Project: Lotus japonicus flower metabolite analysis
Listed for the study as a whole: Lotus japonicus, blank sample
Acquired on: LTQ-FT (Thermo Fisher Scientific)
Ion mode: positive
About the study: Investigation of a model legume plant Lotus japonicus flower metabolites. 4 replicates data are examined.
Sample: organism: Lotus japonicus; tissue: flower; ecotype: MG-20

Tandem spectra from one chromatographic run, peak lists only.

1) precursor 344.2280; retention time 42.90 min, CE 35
327.186 100
328.141 8
330.075 6

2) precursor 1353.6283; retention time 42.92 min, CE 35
392.938 9
405.317 7
410.796 10
423.395 27
441.366 28
532.998 8
557.075 9
581.331 46
599.282 48
616.839 44
617.444 8
635.073 21
781.016 14
796.879 34
865.215 13
869.384 7
965.942 17
1113.066 9
1182.538 8
1189.966 9
1206.966 100
1312.263 7

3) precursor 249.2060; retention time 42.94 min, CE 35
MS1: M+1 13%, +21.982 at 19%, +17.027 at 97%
100.945 5
114.962 33
115.930 3
116.909 13
173.017 100
174.026 12
174.972 7
230.948 6

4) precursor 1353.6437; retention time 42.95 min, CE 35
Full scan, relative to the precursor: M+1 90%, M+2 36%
405.397 7
410.931 7
423.399 25
441.387 27
533.230 6
581.482 47
599.096 100
617.087 66
634.844 16
762.767 6
781.067 6
797.077 23
850.784 4
869.028 15
882.387 5
942.492 4
943.150 5
1026.840 5
1172.849 7
1206.578 37
1207.241 74
1314.455 7

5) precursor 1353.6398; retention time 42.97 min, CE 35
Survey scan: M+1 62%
392.695 6
423.368 36
441.424 23
581.407 34
598.467 11
599.292 93
616.440 11
617.060 43
635.109 25
762.990 4
778.970 12
781.338 6
796.932 23
850.891 4
864.752 4
868.469 4
1027.050 9
1190.543 7
1206.940 100
1210.658 5
1295.151 4
1335.500 4

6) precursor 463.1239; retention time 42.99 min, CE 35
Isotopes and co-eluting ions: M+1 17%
317.128 100

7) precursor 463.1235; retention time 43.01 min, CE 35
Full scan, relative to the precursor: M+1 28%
317.072 100

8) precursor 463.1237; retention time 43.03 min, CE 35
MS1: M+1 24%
317.150 100

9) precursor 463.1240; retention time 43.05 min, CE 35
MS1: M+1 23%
317.141 100

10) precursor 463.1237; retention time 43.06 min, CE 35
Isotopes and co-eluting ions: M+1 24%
317.108 100

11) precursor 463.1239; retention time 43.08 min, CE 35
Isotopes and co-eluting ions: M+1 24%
317.141 100
318.114 2

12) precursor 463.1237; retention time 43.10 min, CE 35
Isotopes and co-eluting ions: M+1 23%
317.118 100

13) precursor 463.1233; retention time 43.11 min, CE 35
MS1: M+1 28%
317.076 100

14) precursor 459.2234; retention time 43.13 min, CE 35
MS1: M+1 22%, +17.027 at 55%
133.057 2
175.137 15
193.200 14
211.081 100
397.064 7
415.165 3
423.158 27
440.880 10

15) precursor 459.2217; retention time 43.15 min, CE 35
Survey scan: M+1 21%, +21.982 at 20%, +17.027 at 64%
133.001 2
135.154 7
175.136 14
193.102 13
211.118 100
397.031 7
415.064 2
423.058 30
441.020 9

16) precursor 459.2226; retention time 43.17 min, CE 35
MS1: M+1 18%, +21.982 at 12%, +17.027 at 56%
133.152 2
135.178 8
193.062 11
211.129 100
397.148 7
415.046 4
423.079 28
440.942 7

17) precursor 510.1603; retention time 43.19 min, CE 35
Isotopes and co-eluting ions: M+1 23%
331.155 100
492.356 18

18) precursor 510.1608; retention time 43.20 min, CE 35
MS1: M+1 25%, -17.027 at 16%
331.141 100
492.431 14

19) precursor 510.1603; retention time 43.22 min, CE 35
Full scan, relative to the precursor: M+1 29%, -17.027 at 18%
331.157 100
492.450 14

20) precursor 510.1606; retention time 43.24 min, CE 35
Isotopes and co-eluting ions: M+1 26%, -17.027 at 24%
331.172 100

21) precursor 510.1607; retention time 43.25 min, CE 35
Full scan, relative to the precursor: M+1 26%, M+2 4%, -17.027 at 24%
331.102 100
492.429 11

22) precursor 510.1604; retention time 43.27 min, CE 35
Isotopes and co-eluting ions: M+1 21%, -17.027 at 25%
331.151 100
492.093 4
492.709 8

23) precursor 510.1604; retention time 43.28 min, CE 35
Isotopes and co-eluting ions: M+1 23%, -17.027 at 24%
331.124 100
492.549 10

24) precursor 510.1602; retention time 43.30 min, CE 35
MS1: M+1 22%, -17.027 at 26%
301.164 3
331.141 100
491.766 3
492.596 9

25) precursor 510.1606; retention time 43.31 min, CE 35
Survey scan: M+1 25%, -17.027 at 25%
301.201 2
331.112 100
492.518 11

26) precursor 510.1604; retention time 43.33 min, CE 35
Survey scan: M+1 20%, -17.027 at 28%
301.111 4
331.116 100
492.598 11

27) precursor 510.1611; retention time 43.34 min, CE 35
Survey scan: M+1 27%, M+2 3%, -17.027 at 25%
301.173 4
302.137 2
331.132 100

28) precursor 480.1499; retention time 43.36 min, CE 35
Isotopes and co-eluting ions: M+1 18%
301.098 100

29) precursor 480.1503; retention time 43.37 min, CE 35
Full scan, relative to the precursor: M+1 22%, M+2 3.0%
301.108 100

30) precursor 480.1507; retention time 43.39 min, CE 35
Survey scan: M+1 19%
301.135 100

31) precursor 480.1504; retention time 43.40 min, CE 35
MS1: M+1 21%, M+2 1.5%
301.140 100

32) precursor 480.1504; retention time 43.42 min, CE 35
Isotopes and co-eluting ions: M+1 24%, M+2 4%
301.122 100

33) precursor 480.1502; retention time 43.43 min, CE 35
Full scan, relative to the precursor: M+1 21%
301.106 100

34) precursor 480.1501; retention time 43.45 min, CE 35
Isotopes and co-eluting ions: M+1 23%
301.100 100

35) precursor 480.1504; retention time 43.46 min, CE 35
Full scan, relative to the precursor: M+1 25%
301.124 100

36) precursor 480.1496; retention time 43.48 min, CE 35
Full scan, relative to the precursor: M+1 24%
301.137 100
462.440 2

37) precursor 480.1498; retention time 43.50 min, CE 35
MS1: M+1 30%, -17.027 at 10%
301.121 100

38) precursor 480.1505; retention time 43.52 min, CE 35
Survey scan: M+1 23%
301.129 100
462.367 3

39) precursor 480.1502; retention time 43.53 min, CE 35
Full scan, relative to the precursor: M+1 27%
301.125 100
317.119 3

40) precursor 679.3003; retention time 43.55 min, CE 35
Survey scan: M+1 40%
401.240 5
433.125 2
464.206 12
465.180 4
490.152 12
491.260 3
508.077 10
522.146 28
523.152 9
603.243 5
611.237 4
615.101 3
619.176 3
629.152 12
630.249 5
643.153 10
644.215 3
647.182 100
648.253 28
661.193 6

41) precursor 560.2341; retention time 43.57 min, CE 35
198.903 8
217.057 21
342.976 9
345.043 5
361.087 78
362.017 4
363.093 50
378.737 100
379.779 4
380.867 3
399.098 5
515.412 5
517.381 6
518.358 2
525.241 6
541.280 5

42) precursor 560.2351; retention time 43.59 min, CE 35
198.998 7
217.058 25
243.091 3
325.120 5
342.981 5
345.268 4
361.087 100
362.186 4
363.073 42
364.059 4
378.773 95
380.808 3
398.965 4
479.042 3
499.063 2
515.134 5
517.174 4
525.181 6
534.044 3
541.090 5
543.038 5

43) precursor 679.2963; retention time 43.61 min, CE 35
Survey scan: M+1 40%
301.303 2
401.269 6
433.164 2
464.200 14
465.231 5
490.274 12
491.233 4
508.001 9
508.955 3
522.093 29
523.198 9
603.271 4
611.135 6
615.149 5
619.294 3
629.199 14
630.344 4
643.042 9
644.086 3
647.180 100
648.311 32
661.120 9

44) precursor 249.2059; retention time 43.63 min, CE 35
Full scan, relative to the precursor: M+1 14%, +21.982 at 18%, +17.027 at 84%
100.982 6
114.945 35
115.958 3
117.032 14
133.085 2
172.970 100
174.045 14
175.007 7
231.103 4

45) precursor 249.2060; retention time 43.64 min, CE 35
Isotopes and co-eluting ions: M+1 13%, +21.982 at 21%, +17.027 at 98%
100.973 6
114.974 33
116.154 3
117.088 12
173.056 100
174.141 12
175.023 6
230.962 4

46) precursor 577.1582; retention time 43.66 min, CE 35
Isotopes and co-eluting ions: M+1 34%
415.118 100
416.116 17

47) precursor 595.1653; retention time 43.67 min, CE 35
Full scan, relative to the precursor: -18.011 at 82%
415.114 13
433.172 100
434.147 11
576.915 2

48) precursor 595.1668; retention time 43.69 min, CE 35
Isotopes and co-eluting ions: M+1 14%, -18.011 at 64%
415.109 10
433.179 100
434.221 9

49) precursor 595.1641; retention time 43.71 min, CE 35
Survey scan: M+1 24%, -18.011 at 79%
415.116 12
433.148 100
434.239 11
576.992 3

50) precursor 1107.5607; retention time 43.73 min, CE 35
409.392 8
421.350 39
423.207 16
439.338 100
457.366 44
475.161 31
583.266 9
597.221 9
601.125 23
615.042 17
618.441 13
619.206 62
632.632 19
747.170 7
759.360 6
777.207 8
794.830 14
944.418 7
975.160 87
1069.974 6
1086.852 7
1087.887 9

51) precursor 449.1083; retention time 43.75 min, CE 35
303.069 100
304.091 15

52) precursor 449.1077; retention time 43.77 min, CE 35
303.057 100
304.043 16

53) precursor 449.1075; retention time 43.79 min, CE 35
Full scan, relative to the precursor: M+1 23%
303.096 100
304.099 15

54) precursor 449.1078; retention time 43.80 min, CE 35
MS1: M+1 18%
287.212 3
303.071 100
304.075 16

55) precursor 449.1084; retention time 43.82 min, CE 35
287.104 3
303.074 100
304.052 17

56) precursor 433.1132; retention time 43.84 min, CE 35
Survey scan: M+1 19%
287.075 100
288.134 2
415.108 5

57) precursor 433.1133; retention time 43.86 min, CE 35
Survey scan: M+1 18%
287.088 100
288.050 3
415.106 2

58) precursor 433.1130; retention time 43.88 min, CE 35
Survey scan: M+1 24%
287.124 100
288.079 4
415.075 2

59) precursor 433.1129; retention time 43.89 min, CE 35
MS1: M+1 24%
287.121 100
288.152 2

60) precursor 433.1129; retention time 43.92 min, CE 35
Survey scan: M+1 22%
287.069 100
288.064 2

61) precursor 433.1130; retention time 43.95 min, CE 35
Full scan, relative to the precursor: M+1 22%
287.088 100

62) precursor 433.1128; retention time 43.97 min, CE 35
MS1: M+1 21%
287.073 100

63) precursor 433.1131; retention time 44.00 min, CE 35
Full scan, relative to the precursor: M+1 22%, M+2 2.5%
287.098 100
287.995 2
